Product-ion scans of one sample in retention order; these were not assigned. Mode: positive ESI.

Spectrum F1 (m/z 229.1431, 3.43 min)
Mass	relative abundance
211.0677	100.0
147.0418	42.2
129.0358	35.7
193.0845	12.0
142.0868	11.9
111.0880	6.3
83.0762	5.1
141.0529	4.3
201.9181	3.0
101.0780	2.8
201.0372	2.0

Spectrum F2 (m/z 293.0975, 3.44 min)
Mass	relative abundance
132.1439	100.0
247.0995	73.9
275.0956	5.8
202.9522	5.3
249.0615	3.2
134.1603	3.1

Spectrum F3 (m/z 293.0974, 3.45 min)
Mass	relative abundance
132.1410	100.0
247.1309	80.5
275.1059	6.5
202.9291	5.6
114.1073	3.3
249.0312	3.3
102.1422	2.4

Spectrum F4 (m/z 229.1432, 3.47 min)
Mass	relative abundance
211.1319	100.0
147.1197	45.0
129.0742	35.5
193.1488	12.5
142.1098	11.6
111.0857	6.4
141.1087	5.6
83.1172	3.7
101.1342	3.5
201.9708	3.1
185.0131	2.8
183.1072	2.6
201.0306	2.5
197.0450	2.0

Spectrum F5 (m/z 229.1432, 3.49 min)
Mass	relative abundance
211.1508	100.0
147.1114	41.2
129.1025	33.3
142.1028	14.2
193.1321	12.1
111.1211	7.0
141.1633	4.7
201.0797	2.6
201.9865	2.5
196.9642	2.3
183.0201	2.0
185.1153	2.0

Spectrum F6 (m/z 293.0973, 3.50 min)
Mass	relative abundance
132.1474	100.0
247.1016	83.4
275.0900	7.2
202.9871	6.3
249.0652	3.7
134.1370	3.3
114.1362	3.3
159.2075	2.9
265.0358	2.1

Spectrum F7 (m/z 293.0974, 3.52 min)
Mass	relative abundance
132.1328	100.0
247.1346	85.0
275.0074	7.8
202.9844	6.9
249.1003	3.0
134.1273	2.9
265.0013	2.6

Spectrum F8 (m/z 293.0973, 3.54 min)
Mass	relative abundance
247.1440	100.0
202.9689	9.6
275.1552	8.7
134.1660	4.3
249.0794	3.9
265.1216	2.7
231.0467	2.3

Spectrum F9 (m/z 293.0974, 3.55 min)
Mass	relative abundance
132.1302	100.0
247.0684	80.2
202.9016	8.6
274.9945	7.2
249.0426	3.4
134.0828	2.9
102.1357	2.6
264.9678	2.5
228.9322	2.3
230.9496	2.2

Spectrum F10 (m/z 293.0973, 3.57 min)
Mass	relative abundance
132.1578	100.0
247.0700	85.4
202.9481	8.6
275.0914	6.7
249.0585	3.8
134.0957	3.2
114.1271	3.0
264.9709	2.9
228.9740	2.7

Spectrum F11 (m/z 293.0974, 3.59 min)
Mass	relative abundance
132.1504	100.0
247.0859	88.7
202.9457	10.2
275.0843	9.2
249.0134	3.9
114.1548	3.1
230.9884	3.1
265.0988	2.9
228.9673	2.7
134.1245	2.3

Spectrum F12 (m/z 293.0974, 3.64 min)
Mass	relative abundance
132.1317	100.0
247.0672	94.8
202.9174	12.0
275.1169	10.9
249.0385	4.4
134.1133	3.5
228.9629	3.4
264.9435	3.4
230.9594	3.3
102.1384	2.8

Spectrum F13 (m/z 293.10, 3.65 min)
Mass	relative abundance
132.1358	100.0
247.0952	98.5
202.9535	12.2
275.0362	11.7
249.0414	5.2
228.9604	4.0
159.1743	4.0
264.9753	3.7
230.9197	3.0
114.1131	3.0
102.1321	2.9
134.1366	2.7
184.9008	2.1

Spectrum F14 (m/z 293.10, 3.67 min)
Mass	relative abundance
247.0581	100.0
132.1294	99.5
202.9551	12.6
275.0447	11.6
265.0454	5.3
249.0076	4.7
230.9745	3.9
229.0396	3.8
114.1202	3.5
134.1745	3.4
185.0178	2.8
102.1337	2.0

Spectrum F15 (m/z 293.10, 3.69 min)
Mass	relative abundance
247.0689	100.0
132.0981	99.9
202.9044	13.6
275.0808	12.5
228.9217	4.2
249.0073	4.1
134.1441	4.1
264.9763	3.9
159.1655	3.7
102.1319	3.5
114.1152	3.3
230.9713	3.1
184.8846	2.3
161.0698	2.2

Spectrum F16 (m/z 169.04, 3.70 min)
Mass	relative abundance
141.0088	100.0
152.0185	36.0
151.0738	11.8
126.0507	7.3
123.0997	4.7
142.0801	4.3
127.0622	4.3
124.9671	4.1
109.0803	2.5
111.1030	2.2

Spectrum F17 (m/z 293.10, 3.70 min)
Mass	relative abundance
247.0791	100.0
132.1428	94.5
202.9357	13.4
275.0494	12.1
249.0275	5.0
228.9248	3.7
264.9375	3.4
230.9736	3.3
86.1213	3.2
134.1072	3.1
114.1206	3.0
102.1286	2.5
184.9895	2.1

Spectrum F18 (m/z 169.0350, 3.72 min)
Mass	relative abundance
141.0516	100.0
152.0150	35.4
151.0937	14.4
126.0304	8.1
123.1575	5.5
125.0150	4.0
141.9834	3.5
127.1140	3.0
137.0459	2.3
109.0638	2.2

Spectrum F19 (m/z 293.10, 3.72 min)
Mass	relative abundance
247.0914	100.0
132.1322	96.1
202.9605	12.9
275.0150	11.8
228.9782	4.9
249.0872	4.9
231.0044	3.8
265.1172	3.3
134.1187	3.0
184.9651	2.5

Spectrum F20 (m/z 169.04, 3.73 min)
Mass	relative abundance
141.0116	100.0
152.0180	35.5
151.1057	14.7
126.0687	9.7
127.0319	5.7
109.0338	4.5
125.0918	3.7
142.0027	3.0
136.9344	2.5

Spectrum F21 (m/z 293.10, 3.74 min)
Mass	relative abundance
247.0653	100.0
132.1261	98.6
202.9435	13.2
274.9724	13.0
159.1888	5.6
249.0844	4.9
230.9765	4.6
265.0174	4.3
228.9448	4.0
114.1413	3.3
134.1046	2.3
184.8786	2.2

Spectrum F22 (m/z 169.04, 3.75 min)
Mass	relative abundance
141.0256	100.0
151.9993	33.5
151.0573	16.5
126.0679	10.1
125.0882	7.3
123.1220	6.3
127.0142	6.1
136.9717	4.2
109.0673	3.7

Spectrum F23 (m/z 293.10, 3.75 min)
Mass	relative abundance
132.1296	100.0
247.0868	96.8
202.9622	14.1
275.0768	13.3
249.0202	4.5
228.9457	4.4
230.9588	4.2
265.0479	3.6
134.1575	2.7
185.0185	2.7

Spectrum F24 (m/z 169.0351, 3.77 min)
Mass	relative abundance
141.0395	100.0
152.0331	35.9
151.0868	21.1
126.1146	9.8
123.0826	7.8
127.0767	7.4
125.0588	6.3
109.1179	5.1
137.1501	3.4
133.0763	2.6
111.1306	2.1

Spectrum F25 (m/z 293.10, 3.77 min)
Mass	relative abundance
132.1606	100.0
247.0849	99.6
202.9375	15.6
275.0161	13.4
249.0624	5.0
229.0312	4.1
230.9892	3.7
114.1506	3.5
265.0237	3.4
184.9411	2.5

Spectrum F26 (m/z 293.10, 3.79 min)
Mass	relative abundance
132.1426	100.0
247.0847	96.4
202.9300	13.1
275.0324	12.3
249.0357	5.0
228.9576	3.7
230.9490	3.5
265.0252	3.4
114.1459	3.0
134.1015	2.9

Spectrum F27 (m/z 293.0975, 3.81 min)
Mass	relative abundance
132.1149	100.0
247.0807	98.6
202.8962	12.6
275.0453	11.5
248.9242	5.5
264.9499	3.9
228.9986	3.9
231.0728	3.6
114.1285	3.4

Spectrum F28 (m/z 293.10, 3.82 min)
Mass	relative abundance
132.1288	100.0
247.0910	93.1
202.9679	13.0
274.9861	12.3
249.0424	5.4
228.9266	4.0
264.9857	3.6
134.1233	2.8
230.9471	2.7
114.1283	2.7

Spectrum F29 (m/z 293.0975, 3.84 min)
Mass	relative abundance
132.1391	100.0
247.0961	88.8
202.9763	12.1
275.0702	10.2
249.0430	5.3
229.0056	3.6
230.9721	3.5
265.0394	3.3
114.1564	3.3
134.1301	2.7

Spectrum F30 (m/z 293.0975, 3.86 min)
Mass	relative abundance
132.1546	100.0
247.0901	93.8
275.0294	10.6
202.9595	10.2
249.0518	5.7
264.9884	3.5
228.9741	3.5
134.1024	2.8
230.9829	2.5

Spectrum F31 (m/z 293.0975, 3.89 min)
Mass	relative abundance
132.1230	100.0
247.0813	81.9
202.9350	8.2
275.0685	8.1
248.9683	5.2
114.1236	3.2
134.1067	3.1
265.0168	2.2

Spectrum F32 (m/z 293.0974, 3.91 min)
Mass	relative abundance
132.1358	100.0
247.0631	79.8
275.0742	8.1
202.9104	6.7
249.0648	5.6
159.1859	3.2
134.0876	3.1
102.1399	2.7
228.9847	2.1
265.0080	2.0

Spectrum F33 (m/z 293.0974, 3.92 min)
Mass	relative abundance
132.1484	100.0
247.1234	80.5
275.1084	8.6
202.9520	7.1
249.1140	5.0
134.1461	3.4
114.1216	3.3
229.0475	2.1
230.9577	2.0

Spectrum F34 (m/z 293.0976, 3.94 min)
Mass	relative abundance
132.1457	100.0
247.1002	78.7
275.0817	9.0
202.9306	5.6
249.0620	5.6
134.1778	3.0

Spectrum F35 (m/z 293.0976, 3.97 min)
Mass	relative abundance
132.1374	100.0
247.1162	75.5
275.1830	6.9
249.1237	5.9
202.9349	4.2
114.1429	3.1
134.0919	3.0

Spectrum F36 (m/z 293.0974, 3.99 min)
Mass	relative abundance
132.1580	100.0
247.1162	77.7
275.1580	7.0
202.9927	4.9
249.1160	4.8
134.0993	3.0

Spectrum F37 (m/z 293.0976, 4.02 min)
Mass	relative abundance
132.1193	100.0
247.0851	73.9
275.0811	7.0
249.0388	4.5
202.9265	3.9
86.1105	3.4
134.1103	3.0
114.1564	2.8

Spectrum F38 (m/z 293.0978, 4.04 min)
Mass	relative abundance
247.1007	100.0
275.1575	8.9
249.0805	7.1
203.0617	5.0
114.1471	4.5
134.1398	4.0

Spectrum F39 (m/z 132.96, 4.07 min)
Mass	relative abundance
86.0934	100.0
87.0929	93.4
88.9695	19.1
115.0135	3.1
88.1226	2.8

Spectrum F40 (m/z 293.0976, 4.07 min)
Mass	relative abundance
132.1583	100.0
247.1328	72.7
275.1746	6.8
249.0854	4.9
203.0633	3.3
134.1127	3.1
114.1516	2.6

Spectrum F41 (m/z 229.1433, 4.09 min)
Mass	relative abundance
211.1345	100.0
147.0643	39.6
129.0736	33.5
193.0910	11.6
142.0852	11.3
111.0745	6.7
141.0845	4.7
83.1183	4.7
101.1203	3.1
201.9825	2.8
201.0972	2.6
197.0308	2.3
183.0380	2.0
185.0388	2.0

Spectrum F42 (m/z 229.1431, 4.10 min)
Mass	relative abundance
211.1342	100.0
147.0807	42.8
129.0716	35.9
142.0952	13.8
193.1339	12.5
111.0937	6.5
141.1494	4.1
202.0615	4.1
201.1076	2.6
185.0278	2.3
197.0568	2.3
183.1064	2.1

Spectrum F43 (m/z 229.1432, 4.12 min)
Mass	relative abundance
211.1112	100.0
147.0610	42.8
129.0589	36.5
193.1197	12.7
142.0969	12.6
111.0822	7.0
141.0849	4.3
201.0094	2.9
201.9618	2.7
196.9890	2.3
70.0591	2.3
185.0575	2.1

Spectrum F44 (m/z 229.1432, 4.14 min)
Mass	relative abundance
211.0903	100.0
147.0257	41.4
129.0368	36.2
142.0714	11.7
193.0775	11.4
83.1056	5.6
111.0935	5.4
141.1463	4.2
101.1018	3.2
201.9434	3.2
70.0633	3.2
183.0125	2.4
201.0142	2.0

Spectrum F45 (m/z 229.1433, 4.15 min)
Mass	relative abundance
211.1080	100.0
147.0377	43.6
129.0744	36.3
142.1003	14.8
193.0949	9.5
111.0469	5.4
83.1006	4.3
141.0630	4.2
184.8451	2.8
101.1115	2.6
183.1194	2.5
201.1096	2.3
196.9894	2.3
70.0992	2.1

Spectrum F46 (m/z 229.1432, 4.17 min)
Mass	relative abundance
211.1040	100.0
147.0605	45.2
129.0678	36.5
142.0800	15.0
193.1076	10.8
111.0791	6.6
141.0928	4.7
83.1117	4.4
101.0986	3.6
170.0930	2.4

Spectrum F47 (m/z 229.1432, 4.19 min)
Mass	relative abundance
211.0742	100.0
147.0387	43.5
129.0851	36.9
142.1845	16.8
193.0967	12.8
111.1103	6.4
83.0704	5.2
141.0816	5.2
101.0873	3.4
183.0439	2.9
197.0338	2.5
201.0724	2.1
187.0395	2.0

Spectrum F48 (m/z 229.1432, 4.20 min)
Mass	relative abundance
211.1479	100.0
147.0936	39.7
129.0640	34.7
142.1198	15.0
193.1194	12.6
111.0926	6.4
141.1247	3.9
197.0131	2.7
185.0364	2.4
183.0815	2.3

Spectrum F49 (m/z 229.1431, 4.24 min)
Mass	relative abundance
211.1193	100.0
147.0612	40.8
129.0555	32.4
142.1255	14.9
193.0977	10.2
111.0858	6.7
141.0968	5.1
83.1046	4.8
185.0355	3.0
197.0411	2.6
183.0920	2.2
201.0196	2.1

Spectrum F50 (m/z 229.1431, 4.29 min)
Mass	relative abundance
211.1351	100.0
147.0682	40.5
129.0695	33.6
142.1136	14.3
193.0873	11.8
111.1073	6.5
141.0842	5.2
101.1027	2.8
197.0049	2.5
201.1161	2.1

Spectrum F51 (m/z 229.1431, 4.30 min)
Mass	relative abundance
211.1409	100.0
147.0858	45.1
129.0732	39.8
193.1217	13.8
142.0827	13.5
111.1054	6.3
141.0977	5.0
197.0070	2.9
183.0737	2.8
101.1271	2.2

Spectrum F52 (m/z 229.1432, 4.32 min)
Mass	relative abundance
211.1284	100.0
147.1006	45.5
129.0681	34.3
142.1256	16.1
193.1259	12.5
111.0588	6.8
211.7590	4.9
141.1451	4.2
183.0597	2.8
197.0185	2.4
101.1201	2.3
185.0818	2.2

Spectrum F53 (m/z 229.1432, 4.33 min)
Mass	relative abundance
211.1006	100.0
147.0520	40.0
129.0421	32.9
142.0818	15.6
193.0800	10.3
111.0679	6.5
83.0769	5.9
141.1279	3.4
183.0986	2.7
70.0603	2.7
196.9842	2.3

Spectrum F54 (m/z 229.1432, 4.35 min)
Mass	relative abundance
211.1444	100.0
147.0698	43.7
129.0908	34.9
142.0904	16.2
193.1168	11.5
111.0846	6.2
141.1386	4.3
201.0495	2.8
183.0429	2.3
185.0180	2.2
197.1141	2.1
170.1005	2.1
71.1002	2.1

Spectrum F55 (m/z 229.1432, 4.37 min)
Mass	relative abundance
211.1371	100.0
147.0256	41.1
129.0422	33.9
142.0795	14.2
193.1004	13.5
111.0943	7.6
83.0975	4.0
141.1088	3.7
183.0361	3.2

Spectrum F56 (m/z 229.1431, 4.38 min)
Mass	relative abundance
211.0833	100.0
147.0628	40.5
129.0738	35.7
142.1101	16.5
193.0874	12.8
111.0628	6.7
83.0874	5.6
141.0754	3.8
70.0556	3.0
201.1398	2.3

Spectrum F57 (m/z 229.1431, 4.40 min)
Mass	relative abundance
211.1654	100.0
147.1093	41.3
129.0962	31.7
142.1165	15.7
193.0849	11.9
141.1319	4.3
201.1119	2.5
196.9985	2.3
185.1161	2.1

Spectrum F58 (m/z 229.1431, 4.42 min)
Mass	relative abundance
211.1369	100.0
147.0808	39.4
129.0736	37.2
142.0905	13.8
193.1250	11.4
111.0900	6.2
141.0720	4.6
197.1160	2.9
183.1630	2.6
70.0681	2.6
200.9291	2.6
170.0902	2.3
185.1229	2.3

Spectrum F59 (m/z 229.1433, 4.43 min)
Mass	relative abundance
211.1132	100.0
147.0447	40.4
129.0574	32.9
142.0597	16.6
193.0996	12.7
111.0848	6.4
141.0568	4.8
83.1053	4.4
70.1015	3.0
183.0362	2.0

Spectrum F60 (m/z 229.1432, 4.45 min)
Mass	relative abundance
211.1295	100.0
147.0581	42.4
129.0660	33.1
142.0736	16.3
193.1074	11.9
111.1478	6.6
141.0787	3.6
70.0734	3.3
196.9611	3.1
101.1256	2.8
201.0111	2.8
185.0198	2.4
88.0577	2.1

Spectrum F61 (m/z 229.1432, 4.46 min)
Mass	relative abundance
211.1230	100.0
147.0657	41.7
129.0346	31.9
142.0641	16.0
193.0765	11.8
111.0759	6.8
141.1014	3.9
197.0898	2.7
70.0650	2.6
183.0562	2.4
88.1173	2.4
201.1577	2.3
170.1791	2.3
185.0226	2.3

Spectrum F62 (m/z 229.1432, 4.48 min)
Mass	relative abundance
211.1008	100.0
147.0732	42.2
129.0619	35.1
142.0828	14.6
193.0780	11.4
111.0838	6.8
141.0989	4.9
83.1121	4.1
70.0854	2.8
196.9568	2.6
185.0564	2.5
182.9864	2.4
200.9894	2.2
170.0447	2.1

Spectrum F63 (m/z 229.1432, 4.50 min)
Mass	relative abundance
211.1138	100.0
147.0806	43.7
129.0526	37.5
142.0864	14.7
193.1026	12.1
111.0935	7.4
141.0804	5.0
197.0935	2.9
200.9908	2.2

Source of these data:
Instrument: LTQ Orbitrap Velos (Thermo Scientific)
Sample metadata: run type: pooled QC
Study: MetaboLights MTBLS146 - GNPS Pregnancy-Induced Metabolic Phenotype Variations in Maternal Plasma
